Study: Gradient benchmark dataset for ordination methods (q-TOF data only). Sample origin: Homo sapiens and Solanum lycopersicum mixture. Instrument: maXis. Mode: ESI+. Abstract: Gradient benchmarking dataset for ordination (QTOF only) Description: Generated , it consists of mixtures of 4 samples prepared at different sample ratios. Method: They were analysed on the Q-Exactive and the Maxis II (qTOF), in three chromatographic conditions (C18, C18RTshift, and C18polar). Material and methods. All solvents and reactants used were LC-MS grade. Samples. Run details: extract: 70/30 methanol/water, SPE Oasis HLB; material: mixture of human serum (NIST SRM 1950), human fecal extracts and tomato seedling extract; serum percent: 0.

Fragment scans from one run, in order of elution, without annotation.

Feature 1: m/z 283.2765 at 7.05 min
strong (>30%): 149.1320 135.1162 121.1009 111.0804 109.1000 107.0848 97.0644 95.0846 93.0694
medium (5-30%): 97.1008

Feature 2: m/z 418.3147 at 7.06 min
strong (>30%): 152.0339 136.0384
medium (5-30%): 250.1082 236.0913 232.0952 218.0821 204.0671 180.0285 154.0495 108.0451

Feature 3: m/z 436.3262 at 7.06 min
strong (>30%): 418.2959 154.0500 152.0338 136.0389
medium (5-30%): 419.2989 400.2851 250.1087 236.0926 232.0983 180.0300

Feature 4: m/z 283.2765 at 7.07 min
strong (>30%): 149.1322 135.1160 121.1010 111.0798 109.1003 107.0853 97.0641 95.0847 93.0695
medium (5-30%): 97.1011

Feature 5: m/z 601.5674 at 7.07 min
strong (>30%): 283.2632 265.2528 247.2423
medium (5-30%): 266.2566 248.2456 177.1637 163.1480 153.1274 149.1322 135.1164

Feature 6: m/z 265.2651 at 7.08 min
strong (>30%): 149.1316 135.1166 121.1005 109.1007 107.0853 97.0632 95.0851 93.0690
medium (5-30%): 247.2411 163.1484

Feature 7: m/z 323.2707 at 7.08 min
strong (>30%): 247.2415 177.1634 149.1353 135.1160 121.0996 109.1005 107.0844 97.1016 93.0704 91.0547

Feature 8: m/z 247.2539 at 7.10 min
strong (>30%): 149.1327 135.1157 121.1011 109.1003 107.0849 95.0852 93.0690 91.0541
medium (5-30%): 108.0906 105.0679

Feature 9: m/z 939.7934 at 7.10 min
strong (>30%): 640.4889 639.4852 357.2309
medium (5-30%): 641.4929 375.2424 358.2346 339.2209
weak (<5%): 376.2453

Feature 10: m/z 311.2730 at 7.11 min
strong (>30%): 121.1024 109.1008 107.0850 95.0847 93.0705
medium (5-30%): 191.1809 149.1317 135.1142 91.0545 81.0692

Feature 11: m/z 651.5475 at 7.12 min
strong (>30%): 351.2514
medium (5-30%): 352.2547 323.2565

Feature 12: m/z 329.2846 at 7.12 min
strong (>30%): 109.1009 95.0853
medium (5-30%): 240.2668 149.1317 135.1155 121.1000 107.0857 93.0682 91.0531 81.0694

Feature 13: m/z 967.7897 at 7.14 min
strong (>30%): 668.4833 667.4820 639.4860 375.2423 357.2312
medium (5-30%): 669.4879 640.4907 358.2366 339.2206
weak (<5%): 376.2480

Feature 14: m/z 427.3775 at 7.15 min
strong (>30%): 165.0912
medium (5-30%): 339.2213 205.1226 166.0940 151.0757
weak (<5%): 357.2366 137.0976 119.0843

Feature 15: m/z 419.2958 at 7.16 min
strong (>30%): 165.0886 137.0596
medium (5-30%): 339.2240 317.2481 217.1233 207.1017 203.1089 177.0880 149.0944 138.0621

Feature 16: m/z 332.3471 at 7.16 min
strong (>30%): 240.2696 91.0539
medium (5-30%): 241.2687
weak (<5%): 257.2260 119.0849 92.0563

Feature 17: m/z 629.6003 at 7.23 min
strong (>30%): 279.2665 261.2585 135.1161 123.1173 121.0994 109.1001 95.0850
medium (5-30%): 297.2833 149.1338 107.0852

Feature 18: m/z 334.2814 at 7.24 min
strong (>30%): 332.3293 240.2686 91.0534
medium (5-30%): 295.1992 241.2730 119.0848
weak (<5%): 296.2019 153.0118 120.0879

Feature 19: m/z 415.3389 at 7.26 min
strong (>30%): 137.0583
medium (5-30%): 273.2195 272.2088 271.2094 207.0978 203.1077 191.1054 189.0896 177.0916 151.0732

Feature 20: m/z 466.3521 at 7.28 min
strong (>30%): 294.3160
medium (5-30%): 392.2920 312.3262 295.3196 165.0910 155.0101
weak (<5%): 463.3050 448.3157 313.3272

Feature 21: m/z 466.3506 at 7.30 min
strong (>30%): 294.3159
medium (5-30%): 392.2934 313.3300 312.3260 295.3187 155.0107

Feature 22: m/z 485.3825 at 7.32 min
strong (>30%): 321.2781
medium (5-30%): 483.3413 482.3702 445.2680 364.3335 322.2801 165.0866
weak (<5%): 224.1223 187.0715 160.0782

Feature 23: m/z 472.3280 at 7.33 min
strong (>30%): 196.0616 178.0497
medium (5-30%): 372.2508 238.0722 197.0656 160.0399 153.0431 134.0604
weak (<5%): 354.2438 220.0625

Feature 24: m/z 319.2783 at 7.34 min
strong (>30%): 113.0594 95.0485
medium (5-30%): 165.0916 145.0986 137.0950 131.0852 107.0835 105.0703 95.0852 91.0535

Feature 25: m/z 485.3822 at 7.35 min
strong (>30%): 321.2769
medium (5-30%): 483.3466 322.2772 189.0741 188.0717 159.0921 145.0851
weak (<5%): 187.0723 186.0640 144.0773

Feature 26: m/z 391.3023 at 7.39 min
strong (>30%): 191.1061 177.0907 137.0592
medium (5-30%): 178.0950 165.0900 163.0756 138.0637 109.0649
weak (<5%): 164.0814 149.0941

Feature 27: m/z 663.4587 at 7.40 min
strong (>30%): 606.4266 605.4227 349.2335
medium (5-30%): 622.0334 447.2273 345.1324 335.1876 231.0992 191.0547 165.0884

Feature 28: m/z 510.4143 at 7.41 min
strong (>30%): 184.0743 104.1064
medium (5-30%): 508.3780 185.0790 155.0097 124.9984 86.0969
weak (<5%): 181.0260 105.1094 98.9819

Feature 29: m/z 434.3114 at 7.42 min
strong (>30%): 154.0507 136.0392
medium (5-30%): 416.2769 276.1622 263.2368 253.2518 245.2279 141.1256 123.1156 108.0443

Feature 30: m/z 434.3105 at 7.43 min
strong (>30%): 154.0497 136.0387
medium (5-30%): 276.1624 253.2535 141.1268 137.0424 133.1002 123.1165 109.1004 108.0434

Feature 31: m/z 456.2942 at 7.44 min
strong (>30%): 438.2642
medium (5-30%): 440.2676 439.2729 205.1188 165.0927 149.0927
weak (<5%): 453.2988 438.1590 343.1902 176.1112

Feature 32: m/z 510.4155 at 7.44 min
strong (>30%): 184.0741 104.1063
medium (5-30%): 508.3727 240.1009 185.0793 181.0250 124.9988 105.1088
weak (<5%): 241.1043 155.0100

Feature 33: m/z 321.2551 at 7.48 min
strong (>30%): 159.1159 147.1169 145.1016 143.0855 133.1005 131.0842 119.0839 113.0597 105.0686 95.0493

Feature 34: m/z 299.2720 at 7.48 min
strong (>30%): 161.1330 147.1167 141.1270 133.1017 123.1161 121.1003 109.1006 107.0858 105.0695 95.0848

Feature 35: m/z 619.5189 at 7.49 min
strong (>30%): 321.2402
medium (5-30%): 322.2438
weak (<5%): 540.0077

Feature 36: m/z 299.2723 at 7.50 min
strong (>30%): 141.1272 133.1002 123.1157 119.0848 109.1004 107.0844 105.0691 95.0846 81.0689
medium (5-30%): 147.1174

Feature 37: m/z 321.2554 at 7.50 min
strong (>30%): 235.1207 147.1151 145.1021 143.0865 119.0844 117.0682 113.0592 107.0825 105.0679 93.0698

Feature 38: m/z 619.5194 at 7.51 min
strong (>30%): 321.2401
medium (5-30%): 322.2435

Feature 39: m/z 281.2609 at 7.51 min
strong (>30%): 133.1008 109.1007 107.0852 105.0700 95.0846 91.0527
medium (5-30%): 123.1172 121.0997 81.0690 79.0521

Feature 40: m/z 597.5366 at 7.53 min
strong (>30%): 299.2583 141.1271
medium (5-30%): 300.2622 281.2476 263.2375 253.2529 245.2266 235.2422 123.1163
weak (<5%): 179.1429

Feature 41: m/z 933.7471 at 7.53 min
strong (>30%): 636.4590 635.4556
medium (5-30%): 637.4607 373.2270 356.2189 355.2167
weak (<5%): 337.2060

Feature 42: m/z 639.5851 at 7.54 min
strong (>30%): 299.2587 141.1268
medium (5-30%): 323.2947 300.2621 281.2478 263.2379 253.2533 245.2265 123.1162 121.1005

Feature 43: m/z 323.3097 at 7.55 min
strong (>30%): 135.1164 133.1002 121.1004 119.0842 109.1002 107.0853 105.0704 95.0852 93.0683 91.0536

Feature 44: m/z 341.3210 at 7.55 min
strong (>30%): 135.1167 133.1010 121.1007 119.0851 109.1005 107.0855 105.0697 95.0851 93.0697 91.0532

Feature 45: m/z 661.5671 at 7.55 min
strong (>30%): 321.2399
medium (5-30%): 363.2875 322.2441
weak (<5%): 364.2909

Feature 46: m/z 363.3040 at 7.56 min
strong (>30%): 339.2201 323.2104 322.2136 321.2125 294.3159 178.1337 169.1219 166.1195 105.0629 98.9750

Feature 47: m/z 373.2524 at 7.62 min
strong (>30%): 291.2338 125.0199 113.0585
medium (5-30%): 276.0763 147.1171 144.0888 131.0891 114.0657 95.0482 87.0462

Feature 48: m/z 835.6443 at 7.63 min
strong (>30%): 486.3659 485.3606 373.2366
medium (5-30%): 487.3672 484.3530 374.2391

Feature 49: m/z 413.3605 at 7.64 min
strong (>30%): 191.1066 177.0910 151.0745
medium (5-30%): 355.2155 217.1202 205.1195 203.1073 178.0921 165.0945 149.0959

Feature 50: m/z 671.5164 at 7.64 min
strong (>30%): 373.2349 321.2409
medium (5-30%): 374.2388 322.2414
weak (<5%): 375.2446 125.0218

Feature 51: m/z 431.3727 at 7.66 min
strong (>30%): 151.0750
medium (5-30%): 217.1224 203.1078 191.1066 189.0910 177.0929 152.0778 123.0812
weak (<5%): 355.2209 175.0737

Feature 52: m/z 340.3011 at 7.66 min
strong (>30%): 298.2742 280.2643
medium (5-30%): 299.2791 281.2638 268.2982 172.1365 154.1237 147.1180 142.1584 137.0963

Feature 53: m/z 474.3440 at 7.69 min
strong (>30%): 196.0609 178.0496
medium (5-30%): 197.0648 179.0540 160.0392 134.0594 132.0424
weak (<5%): 161.0424 153.0428

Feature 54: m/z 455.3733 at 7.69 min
strong (>30%): 232.9792 201.1630 191.1776 178.0477 175.1488
medium (5-30%): 235.1684 173.1344 161.1320 160.0388 133.1008

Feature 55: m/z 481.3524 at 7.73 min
strong (>30%): 321.2770 165.0904
medium (5-30%): 318.2509 317.2437 206.1254 205.1226 166.0940
weak (<5%): 479.3474 137.0957 95.0876

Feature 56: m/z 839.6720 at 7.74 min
strong (>30%): 485.3604
medium (5-30%): 487.3672 486.3629 484.3512

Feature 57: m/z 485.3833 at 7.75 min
strong (>30%): 321.2777
medium (5-30%): 483.3403 322.2801 316.3013 187.0729
weak (<5%): 482.3309 186.0663 165.0924 95.0883

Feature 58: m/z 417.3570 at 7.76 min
strong (>30%): 137.0590
medium (5-30%): 205.1232 191.1080 177.0912 165.0901 109.0659
weak (<5%): 163.0766

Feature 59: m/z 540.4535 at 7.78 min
strong (>30%): 340.3205 283.2630
medium (5-30%): 366.3361 341.3260 284.2670 184.0727 123.1157 102.0928
weak (<5%): 256.2623

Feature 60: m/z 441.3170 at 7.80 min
strong (>30%): 165.0904
medium (5-30%): 245.1930 166.0943 149.0950 135.1171 121.1013 111.0811 109.0979 107.0850 93.0701

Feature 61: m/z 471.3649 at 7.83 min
strong (>30%): 322.2802 321.2813 196.0581
medium (5-30%): 469.3230 313.2397 213.0923 178.0501 173.1330 153.0525 105.0688

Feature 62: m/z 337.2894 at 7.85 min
strong (>30%): 161.1322 135.1188 121.0996 119.0859 109.1012 107.0843 105.0695 95.0852 91.0540
medium (5-30%): 203.0336

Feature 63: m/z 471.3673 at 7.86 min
strong (>30%): 321.2774
medium (5-30%): 451.2841 389.0920 322.2808 243.0587 196.0584 178.0525 173.0582 151.0797 105.0694

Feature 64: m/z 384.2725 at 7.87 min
strong (>30%): 135.0432
medium (5-30%): 173.0592 161.0599 136.0477 131.0490
weak (<5%): 187.0762 175.0746 145.0653 123.0424 103.0558

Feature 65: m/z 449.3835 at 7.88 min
strong (>30%): 191.1070
medium (5-30%): 192.1101 189.0913 165.0907 164.0828 152.0829 151.0754
weak (<5%): 430.3458 203.1054 173.0944

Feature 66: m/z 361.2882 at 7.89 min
strong (>30%): 189.1248 98.9735 95.0858
medium (5-30%): 359.3388 335.2249 185.1242 134.9993 116.9837 99.9771 93.0669

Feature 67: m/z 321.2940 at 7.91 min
strong (>30%): 133.1009 121.1004 119.0848 113.0589 109.1006 107.0855 105.0692 95.0846 93.0691 91.0535

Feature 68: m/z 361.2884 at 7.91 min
strong (>30%): 134.9977 98.9744
medium (5-30%): 337.2076 335.2240 198.1348 189.1179 153.0051 116.9837 109.1038 107.0848

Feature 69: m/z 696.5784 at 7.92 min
strong (>30%): 361.2717 358.7659 358.2638
medium (5-30%): 377.2374 362.2752 359.2671 198.1283 189.1224

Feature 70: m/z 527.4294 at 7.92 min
strong (>30%): 377.2376 358.2654 198.1280 189.1231
medium (5-30%): 378.2377 358.7643 335.2275 321.2806 116.9859 98.9747

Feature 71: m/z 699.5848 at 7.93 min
strong (>30%): 361.2716
medium (5-30%): 362.2748 358.7656 358.2639 198.1275
weak (<5%): 359.2670 189.1220

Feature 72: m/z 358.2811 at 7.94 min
strong (>30%): 198.1272 189.1220 116.9862 109.1023 98.9744 95.0853
medium (5-30%): 161.1344 134.9972 107.0832 93.0695

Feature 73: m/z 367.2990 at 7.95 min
strong (>30%): 337.2054 321.2804 249.0591 205.0165 167.0213 149.0130 134.9985 131.0025 116.9855 98.9745

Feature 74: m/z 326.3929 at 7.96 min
strong (>30%): 186.2218
medium (5-30%): 187.2249 184.2034

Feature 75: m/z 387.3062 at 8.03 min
strong (>30%): 191.1061
medium (5-30%): 205.1216 192.1097 189.1249 177.0879 176.0820 175.1116 151.0758 109.1012
weak (<5%): 149.0951

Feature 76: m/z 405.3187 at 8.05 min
strong (>30%): 151.0750
medium (5-30%): 191.1065 152.0786 123.0794
weak (<5%): 205.1217

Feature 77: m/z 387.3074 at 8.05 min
strong (>30%): 191.1068
medium (5-30%): 205.1237 192.1072 189.1299 177.0925 176.0824 175.1105 173.0955 163.1102 151.0744

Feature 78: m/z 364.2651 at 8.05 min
strong (>30%): 136.0386
medium (5-30%): 346.2379 220.0985 211.2066 154.0497 137.0393 110.0590 108.0406
weak (<5%): 138.0577 109.1024

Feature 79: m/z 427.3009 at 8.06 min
strong (>30%): 165.0905 149.0979
medium (5-30%): 333.2081 330.2157 329.2013 311.1963 166.0931 151.0722 109.0980 95.0863

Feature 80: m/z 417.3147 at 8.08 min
strong (>30%): 165.0913
medium (5-30%): 217.1229 205.1186 166.0975 149.1311 137.0947 137.0601 121.1014 119.0847
weak (<5%): 147.1182

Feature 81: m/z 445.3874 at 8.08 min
strong (>30%): 165.0911
medium (5-30%): 191.1122 166.0932 151.0784 149.0938 135.1149
weak (<5%): 329.2020 184.9518 163.1104 137.0933

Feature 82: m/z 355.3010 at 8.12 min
strong (>30%): 263.2370 245.2266 163.1487 161.1325 147.1151 133.1006 121.1010 109.0998 105.0694 95.0845

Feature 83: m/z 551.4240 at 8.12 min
strong (>30%): 337.2053
medium (5-30%): 374.2610 355.2160 338.2128 319.1951 263.2382 197.1202 167.0222 149.0119 131.0022

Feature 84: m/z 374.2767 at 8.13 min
strong (>30%): 337.2062
medium (5-30%): 355.2182 338.2094 320.1982 319.1945 263.2376 167.0238 149.0118 131.0013 95.0856

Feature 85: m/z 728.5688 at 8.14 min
strong (>30%): 377.2669 374.2594
medium (5-30%): 378.2700 375.2564 374.7612 337.2759 337.2056 243.1439 206.1251 197.1199

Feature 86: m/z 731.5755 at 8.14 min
strong (>30%): 377.2662
medium (5-30%): 378.2699 375.2540 374.7605 374.2582 337.2056
weak (<5%): 379.2730 197.1198

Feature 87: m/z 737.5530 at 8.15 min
strong (>30%): 411.2028 409.2033 337.2726 335.1666 263.2371 245.2273
medium (5-30%): 413.2014 412.2116 336.1665 264.2386

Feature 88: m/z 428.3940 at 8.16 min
strong (>30%): 369.2962 337.2049 311.2961 205.1215 191.1075 177.0929 165.0931 151.0755 144.0990 85.0283

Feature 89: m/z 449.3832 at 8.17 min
strong (>30%): 205.1243 191.1070 177.0904 165.0909 151.0754
medium (5-30%): 219.1379 192.1105 189.0924 166.0915 152.0789

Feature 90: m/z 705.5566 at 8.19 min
strong (>30%): 375.2518
medium (5-30%): 378.2709 377.2683 376.2548 353.2673
weak (<5%): 348.2873

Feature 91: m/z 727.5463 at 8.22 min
strong (>30%): 375.2509
medium (5-30%): 377.2654 376.2542

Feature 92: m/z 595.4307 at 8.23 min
strong (>30%): 335.1895 317.1787
medium (5-30%): 336.1918 318.1859
weak (<5%): 358.2031 333.1779 165.0921 159.1014

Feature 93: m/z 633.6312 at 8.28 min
strong (>30%): 299.2959 281.2849 263.2721 137.1315 123.1154 111.1163 109.1000 97.1000 95.0846
medium (5-30%): 151.1484

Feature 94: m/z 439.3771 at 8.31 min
strong (>30%): 203.1785 191.1794 189.1634
medium (5-30%): 205.1942 201.1617 175.1479 147.1162 121.1002 119.0846 95.0857

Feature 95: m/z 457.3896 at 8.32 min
strong (>30%): 203.1803 191.1790 189.1631
medium (5-30%): 249.1880 205.1954 204.1829 163.1487 135.1154 133.1028 107.0844

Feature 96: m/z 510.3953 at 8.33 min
strong (>30%): 370.3490 369.3484 257.2247 175.1467 161.1344 147.1159 142.0266 135.1159 109.1012
medium (5-30%): 243.2097

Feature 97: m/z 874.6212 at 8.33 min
strong (>30%): 464.2830
medium (5-30%): 466.2814 465.2860 357.2753 339.2690 126.0220
weak (<5%): 482.2979 358.2804 335.1848 321.2617

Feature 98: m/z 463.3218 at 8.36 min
strong (>30%): 165.0913 149.0959
medium (5-30%): 404.2826 403.2848 299.0575 225.0441 189.1263 166.0972 137.0976 98.9758

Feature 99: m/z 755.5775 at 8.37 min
strong (>30%): 403.2822 375.2514
medium (5-30%): 404.2850 401.2675 376.2546 375.3044 374.3044

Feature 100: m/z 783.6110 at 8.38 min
strong (>30%): 403.2816
medium (5-30%): 404.2854 401.2665
weak (<5%): 405.2916
